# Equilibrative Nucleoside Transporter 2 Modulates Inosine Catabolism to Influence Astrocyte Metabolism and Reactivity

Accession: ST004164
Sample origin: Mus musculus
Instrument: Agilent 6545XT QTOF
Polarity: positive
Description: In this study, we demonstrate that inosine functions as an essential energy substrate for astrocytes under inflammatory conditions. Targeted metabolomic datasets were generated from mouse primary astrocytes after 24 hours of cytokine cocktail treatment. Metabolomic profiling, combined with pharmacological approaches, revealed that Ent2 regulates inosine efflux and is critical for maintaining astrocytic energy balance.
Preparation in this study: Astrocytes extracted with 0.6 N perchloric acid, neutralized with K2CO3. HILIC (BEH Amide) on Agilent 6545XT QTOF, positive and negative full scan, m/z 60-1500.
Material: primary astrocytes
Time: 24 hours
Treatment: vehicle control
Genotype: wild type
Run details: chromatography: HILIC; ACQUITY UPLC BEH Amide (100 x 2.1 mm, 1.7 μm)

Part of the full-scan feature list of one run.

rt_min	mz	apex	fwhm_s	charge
2.54	138.066	3.0e3	4	-
2.54	133.031	2.5e3	7	-
2.54	56.049	2.0e3	8	-
2.54	150.058	1.7e3	8	-
2.54	89.108	1.0e4	21	1
2.54	171.076	4.1e3	3	-
2.54	104.053	2.2e3	7	-
2.54	136.063	1.5e3	4	-
2.55	330.059	4.5e4	2	1
2.55	336.068	1.1e4	3	1
2.55	85.028	8.0e3	9	-
2.55	259.165	4.2e3	3	1
2.55	93.011	3.1e3	10	-
2.55	358.049	2.7e3	3	-
2.55	114.091	2.1e3	4	-
2.55	221.059	1.5e3	3	-
2.56	218.139	8.9e4	9	1
2.56	227.223	4.7e4	38	-
2.56	59.060	1.5e3	8	-
2.57	158.165	2.2e4	21	-
2.57	121.040	2.5e3	3	-
2.57	159.065	2.0e3	10	-
2.58	139.050	1.4e4	2	1
2.59	239.106	1.1e5	2	1
2.59	261.087	1.3e4	2	1
2.59	141.065	8.0e3	2	-
2.59	277.061	5.0e3	2	-
2.59	95.060	2.7e3	3	-
2.59	201.088	2.5e3	2	-
2.59	130.050	2.4e3	3	-
2.59	100.075	1.8e3	5	-
2.59	219.043	2.8e3	3	-
2.60	144.102	1.9e3	10	-
2.61	99.081	1.9e3	42	-
2.64	120.091	2.1e3	10	-
2.64	186.087	3.5e3	4	-
2.66	111.091	5.0e3	46	-
2.67	260.069	9.3e3	3	1
2.68	118.087	8.4e5	10	1
2.68	125.107	1.6e3	47	-
2.69	204.116	2.5e4	3	1
2.69	187.090	6.8e3	3	1
2.69	156.048	5.1e3	3	-
2.69	173.074	4.7e3	4	-
2.69	170.129	4.1e3	3	-
2.69	89.042	2.6e3	3	-
2.69	114.037	1.6e3	3	-
2.72	90.091	4.5e3	5	-
2.74	273.174	3.1e4	3	1
2.74	251.036	2.7e3	7	-
2.74	523.046	2.3e3	7	1
2.74	773.074	2.1e3	5	1
2.74	84.045	2.4e3	4	-
2.75	130.050	5.4e3	4	-
2.75	211.069	2.1e3	4	-
2.76	136.075	3.9e3	7	1
2.76	216.170	2.9e3	2	-
2.77	182.081	1.8e3	8	-
2.78	74.096	6.1e3	2	-
2.78	224.128	4.2e3	46	-
2.78	165.054	2.5e3	8	-
2.78	129.102	2.0e3	5	-
2.79	276.137	2.0e3	5	-
2.79	189.134	1.8e3	2	-
2.79	103.086	1.8e3	7	-
2.79	72.081	8.6e3	12	1
2.81	155.118	6.6e4	2	1
2.81	172.145	3.3e4	2	1
2.81	262.164	1.0e4	7	1
2.81	127.086	3.9e3	2	-
2.81	99.092	2.9e3	2	-
2.82	138.055	2.9e3	6	-
2.83	146.165	5.0e3	7	1
2.83	112.112	2.7e3	9	-
2.84	215.223	2.6e4	8	1
2.84	169.985	4.5e3	20	-
2.84	203.222	3.4e3	6	1
2.84	229.155	2.9e3	6	1
2.84	241.154	2.1e3	2	-
2.84	204.123	4.9e4	2	1
2.84	170.129	8.2e3	2	-
2.84	85.028	6.5e3	2	-
2.88	60.081	6.5e3	5	-
2.88	88.076	3.8e3	5	-
2.89	104.108	7.6e6	5	1
2.91	148.114	1.2e4	8	-
2.91	147.118	2.4e3	8	-
2.94	136.075	1.7e3	4	-
2.96	85.028	9.3e3	4	1
2.97	204.123	7.6e4	4	1
2.99	227.186	5.9e3	7	-
2.99	118.086	4.3e3	22	-
3.00	203.223	1.2e4	23	-
3.01	239.106	8.1e3	3	1
3.01	261.087	2.6e3	4	-
3.01	277.061	1.6e3	3	-
3.03	148.004	5.9e3	7	-
3.03	271.158	1.9e3	9	-
3.04	126.022	1.5e5	4	1
3.04	773.074	4.8e3	4	1
3.04	108.012	3.8e3	5	-
3.04	501.064	3.3e3	3	1
3.05	251.036	8.8e3	4	1
3.05	523.046	2.8e3	5	1
3.05	626.078	2.0e3	3	-
3.06	398.030	1.6e3	6	-
3.08	120.102	1.6e3	10	-
3.09	260.069	2.9e3	4	1
3.09	163.970	1.6e3	16	-
3.09	143.117	4.2e3	5	-
3.09	169.985	3.7e3	4	-
3.09	114.091	2.9e3	6	-
3.10	200.175	1.4e4	5	1
3.10	157.134	8.0e3	5	1
3.10	186.160	3.3e3	5	-
3.11	94.065	3.9e3	7	1
3.13	137.071	1.2e5	6	1
3.13	82.998	2.4e3	14	-
3.13	92.050	1.6e3	7	-
3.14	98.975	1.5e4	13	-
3.14	138.091	2.4e3	23	1
3.14	90.091	1.6e3	6	-
3.14	72.081	1.1e4	22	-
3.15	124.025	1.9e3	13	-
3.16	70.065	4.7e3	13	1
3.18	227.223	6.4e4	21	-
3.18	89.108	1.4e4	14	-
3.19	155.117	9.9e3	6	1
3.19	141.138	9.8e3	22	-
3.19	130.050	5.2e3	5	-
3.19	139.123	5.0e3	22	-
3.19	117.074	3.2e3	10	-
3.19	84.045	2.2e3	4	-
3.19	113.071	1.6e3	6	-
3.19	194.102	1.6e3	7	-
3.19	172.144	1.2e4	6	1
3.19	98.096	1.0e4	21	-
3.19	110.096	1.9e3	15	-
3.20	176.092	4.1e3	7	-
3.20	111.091	3.6e3	22	-
3.20	85.084	2.6e3	22	-
3.20	99.081	1.5e3	13	-
3.22	290.128	7.7e3	8	1
3.22	228.226	5.2e3	22	-
3.22	115.123	4.3e3	14	-
3.22	128.953	1.8e3	10	-
3.24	81.045	3.0e3	4	-
3.24	97.076	1.6e3	22	-
3.26	116.071	8.7e4	9	-
3.26	158.165	3.4e4	13	1
3.27	84.081	7.0e4	15	-
3.27	214.154	1.5e3	4	-
3.28	129.139	2.3e4	22	1
3.28	146.165	1.8e4	14	1
3.28	127.123	1.1e4	22	1
3.28	257.197	1.1e4	4	1
3.28	112.112	7.8e3	22	-
3.28	224.128	5.6e3	20	1
3.28	198.196	2.0e3	23	-
3.28	215.223	8.5e4	22	1
3.28	160.901	3.6e3	2	-
3.28	124.087	3.0e3	2	-
3.30	314.786	3.5e3	2	-
3.30	370.752	2.3e3	2	-
3.30	452.698	1.6e3	2	-
3.32	176.875	1.3e5	3	1
3.32	94.930	1.9e4	3	-
3.32	96.928	2.2e3	3	-
3.32	330.817	1.8e3	2	-
3.32	412.763	1.5e3	2	-
3.33	526.771	1.8e3	3	-
3.33	192.906	1.7e3	3	-
3.33	568.782	6.3e3	4	1
3.33	372.828	5.3e3	4	-
3.33	470.805	3.9e3	4	1
3.33	290.882	3.2e3	4	-
3.33	374.827	1.5e3	4	-
3.34	666.758	7.8e3	4	1
3.35	764.735	6.6e3	4	1
3.35	960.688	4.0e3	5	1
3.35	862.711	3.1e3	5	1
3.36	136.940	1.7e5	15	1
3.36	1058.664	1.6e3	6	1
3.37	1060.661	1.8e3	6	1
3.38	332.894	1.4e5	22	1
3.38	234.917	1.1e5	18	1
3.38	1158.639	1.8e3	7	1
3.38	430.870	1.1e4	22	-
3.38	336.890	1.7e3	22	-
3.39	626.825	7.3e4	18	-
3.39	628.823	2.9e4	16	-
3.39	530.845	1.9e4	21	1
3.39	724.800	1.2e4	13	1
3.39	630.820	3.5e3	19	-
3.40	528.848	6.3e4	21	-
3.40	1018.729	2.8e3	21	-
3.41	822.777	8.9e3	18	1
3.41	922.751	4.5e3	19	1
3.41	1020.728	2.5e3	21	1
3.42	627.826	4.4e3	18	-
